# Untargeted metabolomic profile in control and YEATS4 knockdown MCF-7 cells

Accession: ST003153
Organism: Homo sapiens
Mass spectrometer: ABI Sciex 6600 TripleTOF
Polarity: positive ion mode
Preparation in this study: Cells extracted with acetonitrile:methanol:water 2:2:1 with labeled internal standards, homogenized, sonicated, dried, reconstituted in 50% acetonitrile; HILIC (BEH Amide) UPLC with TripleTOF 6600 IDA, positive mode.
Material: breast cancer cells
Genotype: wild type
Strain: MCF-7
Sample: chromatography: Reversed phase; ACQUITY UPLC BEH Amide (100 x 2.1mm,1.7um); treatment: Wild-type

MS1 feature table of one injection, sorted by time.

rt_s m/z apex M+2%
334 1007.072 2.5e4 -
334 832.939 2.4e4 -
334 1031.034 2.4e4 -
334 662.002 2.4e4 -
334 632.979 2.4e4 -
334 650.025 2.3e4 -
334 603.957 2.2e4 -
334 714.988 2.0e4 -
334 744.009 1.9e4 -
334 755.993 1.9e4 -
334 1054.999 1.9e4 -
334 732.031 1.8e4 -
334 521.950 1.8e4 -
334 767.973 1.6e4 -
334 540.971 1.6e4 -
334 609.018 1.6e4 -
334 527.011 1.5e4 -
334 838.000 1.5e4 -
334 796.996 1.5e4 -
335 562.955 7.0e4 -
335 144.989 6.2e4 -
335 480.947 6.1e4 -
335 496.979 4.0e4 -
335 414.972 2.9e4 -
335 668.924 2.2e4 -
335 685.964 2.0e4 -
335 750.930 2.0e4 -
335 533.933 1.5e4 -
335 622.979 1.5e4 -
335 914.945 1.5e4 -
335 660.992 1.4e4 -
336 398.941 5.4e4 -
336 332.966 5.2e4 -
336 335.108 2.4e4 -
336 586.917 1.7e4 -
336 458.964 1.7e4 -
337 128.958 5.5e5 1
337 250.959 7.3e4 -
337 316.934 4.9e4 -
337 234.927 4.1e4 -
337 274.922 2.2e4 -
339 307.983 1.7e4 -
339 162.119 4.2e5 -
339 120.007 3.1e4 -
340 634.357 2.1e4 8
341 122.076 1.1e5 -
342 265.123 2.5e5 4
342 144.053 4.8e4 -
342 156.082 2.3e4 -
342 132.081 1.7e4 -
345 129.070 3.9e4 -
345 244.139 2.9e4 -
345 83.063 1.6e4 -
345 110.075 1.5e4 7
346 170.099 8.6e4 -
346 124.091 4.8e4 -
346 148.047 4.7e4 -
346 120.070 2.5e4 -
346 74.062 1.9e4 -
346 365.121 1.6e4 -
347 217.138 2.1e4 -
347 219.141 1.7e4 -
348 229.164 5.1e4 -
349 191.048 7.7e4 -
349 527.165 5.7e4 -
349 863.283 2.1e4 7
349 130.055 1.8e6 1
349 147.082 8.3e5 -
349 84.047 4.4e5 -
349 169.065 1.8e5 -
349 151.053 7.4e4 -
349 152.037 5.5e4 -
349 101.074 2.2e4 -
349 331.106 2.2e4 -
349 689.206 1.5e4 11
349 102.058 1.4e4 -
352 110.111 4.0e4 -
352 93.084 2.1e4 -
352 92.100 1.4e4 -
353 106.053 2.2e4 -
353 745.455 2.4e5 7
354 241.164 1.5e5 1
355 146.123 1.9e6 -
355 87.047 2.2e4 -
358 385.144 2.1e4 7
360 156.082 3.9e5 -
360 110.075 2.7e5 -
360 178.064 2.5e4 -
360 83.063 1.5e4 -
361 467.156 1.4e4 5
362 349.131 9.3e4 4
362 448.162 3.9e4 -
362 118.090 1.9e4 -
363 160.139 5.0e5 -
363 705.276 3.3e4 -
363 257.333 2.2e4 -
364 104.110 2.3e5 -
364 772.351 9.9e4 9
364 665.773 2.9e4 -
364 405.650 2.0e4 -
364 258.121 1.4e7 1
364 515.235 1.0e6 4
364 794.334 5.6e5 6
364 1051.449 1.2e5 12
364 810.307 4.8e4 15
364 662.766 1.9e4 -
364 277.095 1.8e4 -
364 534.208 1.6e4 -
364 791.320 1.5e4 -
364 1029.464 1.4e4 -
365 523.221 2.1e4 -
366 537.218 7.6e5 4
366 553.192 1.0e5 13
366 284.118 4.5e4 -
366 361.101 2.2e4 -
366 262.113 1.9e4 -
366 280.103 4.6e5 2
366 362.098 7.9e4 7
366 734.305 2.2e4 9
367 296.077 1.3e5 7
367 226.092 2.5e4 -
367 221.026 2.0e4 -
368 159.081 1.4e5 -
368 176.108 6.1e4 -
368 113.074 2.3e4 -
368 477.190 1.7e4 -
368 448.162 1.7e4 -
368 70.066 1.5e4 -
368 198.091 4.3e4 -
368 162.118 1.9e4 -
369 147.081 1.2e5 -
371 216.072 4.9e5 2
371 238.055 1.6e5 -
371 431.137 1.5e5 2
371 198.060 9.0e4 -
371 134.049 3.5e4 -
371 453.119 3.3e4 -
371 195.009 2.9e4 -
371 254.028 2.2e4 -
371 158.050 1.9e4 -
371 375.214 2.8e4 -
373 156.082 2.8e5 -
373 110.075 2.2e5 -
373 148.066 1.1e6 1
373 130.055 8.9e5 -
373 84.048 4.9e5 -
373 102.058 1.2e5 -
373 786.199 2.0e4 11
373 333.074 2.0e4 -
375 290.146 3.0e4 -
375 198.092 2.3e4 -
375 170.099 2.8e4 -
375 124.091 1.9e4 -
376 262.139 1.8e4 -
377 615.201 4.0e4 13
378 308.105 5.0e6 3
378 179.055 3.3e5 5
378 330.086 2.1e5 5
378 233.068 7.1e4 4
378 346.060 5.2e4 12
378 162.027 3.8e4 -
378 666.159 2.9e4 8
378 653.149 1.5e4 -
379 134.049 4.9e4 -
379 116.038 1.8e4 -
379 417.226 1.7e4 -
379 405.226 2.5e4 -
380 343.137 1.6e4 -
381 365.121 4.9e4 -
382 302.146 1.6e4 -
383 384.132 1.9e4 -
384 361.200 3.2e5 2
384 242.088 4.4e4 -
384 417.288 1.7e4 -
386 401.232 5.7e4 -
387 415.161 1.6e4 -
392 245.123 5.4e5 -
392 429.173 4.9e4 -
392 389.194 1.8e4 -
393 391.209 2.7e4 3
395 351.111 3.1e4 -
395 331.125 2.3e4 -
395 458.255 2.0e4 -
395 347.099 1.6e4 -
395 246.165 1.5e4 -
396 447.240 4.0e4 4
397 227.123 4.2e4 -
397 333.191 2.7e4 2
397 960.461 1.8e4 12
398 231.107 1.0e5 -
399 213.132 2.3e4 -
400 385.187 1.5e4 -
402 229.129 3.2e5 -
403 231.107 5.9e4 -
403 306.089 2.7e4 -
403 177.039 1.8e4 -
403 1031.502 1.8e4 17
403 293.110 4.0e5 -
403 473.140 7.7e4 3
403 430.247 2.0e4 -
